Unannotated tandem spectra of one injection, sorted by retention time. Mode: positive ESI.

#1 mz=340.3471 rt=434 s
Intense (over 25%): 340.3471 | Moderate (5 to 25%): 88.0426, 83.0520, 338.2728, 107.0557, 97.0687, 149.1053, 81.0343, 69.0361, 100.0470 | Faint (up to 5%): 97.0308

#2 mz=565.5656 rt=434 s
Intense (over 25%): 310.2986, 282.2655 | Moderate (5 to 25%): 311.3020, 283.2687, 327.3250, 281.2807, 299.2928, 309.3148 | Faint (up to 5%): 328.3266, 565.5635, 300.2966, 312.3069

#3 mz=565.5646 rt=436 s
Intense (over 25%): 310.2993, 282.2658 | Moderate (5 to 25%): 311.3017, 283.2689, 327.3252, 299.2931, 309.3139, 281.2821 | Faint (up to 5%): 565.5673, 300.2973, 284.2737, 328.3291, 312.3044

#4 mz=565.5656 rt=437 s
Intense (over 25%): 282.2654, 310.2984 | Moderate (5 to 25%): 311.3028, 283.2697, 309.3148, 281.2810, 299.2932, 327.3257 | Faint (up to 5%): 565.5674, 328.3307, 284.2751, 300.2969

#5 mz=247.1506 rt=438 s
Intense (over 25%): 124.0589, 148.0630 | Moderate (5 to 25%): 120.0514, 165.0897, 107.0295 | Faint (up to 5%): 154.0505, 125.0619, 98.0290, 83.0272, 245.1113, 146.0388, 70.0296, 166.0908

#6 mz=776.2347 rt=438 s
Intense (over 25%): 355.0604, 299.0482, 359.0190, 356.0600, 223.0463, 284.9959, 429.0826 | Moderate (5 to 25%): 357.0577, 371.0924, 360.0204, 300.0515, 225.0245, 281.0369, 167.0326, 361.0184, 372.0924, 341.0079, 430.0843, 301.0480, 149.0188, 297.0703, 285.9981, 373.0755, 358.0608, 224.0463, 431.0836, 73.0124, 445.1165

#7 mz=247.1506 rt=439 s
Intense (over 25%): 124.0590 | Moderate (5 to 25%): 148.0615, 120.0520, 125.0622, 154.0487, 165.0896, 107.0299 | Faint (up to 5%): 83.0272, 98.0278, 189.0911

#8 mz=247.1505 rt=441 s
Intense (over 25%): 124.0592, 148.0614 | Moderate (5 to 25%): 120.0520, 154.0483, 107.0308, 98.0283, 165.0883, 125.0614

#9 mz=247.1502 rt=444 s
Intense (over 25%): 124.0589, 148.0618 | Moderate (5 to 25%): 120.0524, 107.0298, 125.0636, 165.0894, 154.0488 | Faint (up to 5%): 189.0923, 83.0270, 149.0628, 98.0289, 126.0489

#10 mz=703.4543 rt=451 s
Intense (over 25%): 194.9824, 703.4521 | Moderate (5 to 25%): 509.4527, 510.4524, 531.4344, 355.0607 | Faint (up to 5%): 176.9729, 195.9882, 701.4337, 701.5613, 701.6107, 284.9950, 532.4421, 360.0193, 95.0537, 223.0450, 700.4134, 356.0618, 299.0508, 281.0374, 341.0028, 283.2550, 357.0572

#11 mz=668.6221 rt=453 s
Intense (over 25%): 283.2491, 311.2826, 668.6172 | Moderate (5 to 25%): 312.2852, 284.2532, 309.2685 | Faint (up to 5%): 666.6054, 495.4388, 622.0364

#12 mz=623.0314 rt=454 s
Intense (over 25%): 540.0037, 623.0316, 477.9849, 558.0148 | Moderate (5 to 25%): 393.9629, 475.9901, 455.9828, 413.9702, 331.9429, 415.9663, 541.0077, 289.9297, 457.9791, 351.9504, 125.9640, 373.9560 | Faint (up to 5%): 287.9343, 291.9260, 269.9229, 353.9467, 290.9157, 333.9400, 329.9488, 478.9830, 311.9346, 395.9576, 411.9741, 349.9549

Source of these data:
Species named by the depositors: Skin microbe isolates
MS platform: impact HD
Medium: TSB
Extract: SPE HLB, 100% MeOH elution
Setting: human skin isolate
Material: culture extract of skin isolate
Study: Human Skin Microbiome Isolates
Keywords: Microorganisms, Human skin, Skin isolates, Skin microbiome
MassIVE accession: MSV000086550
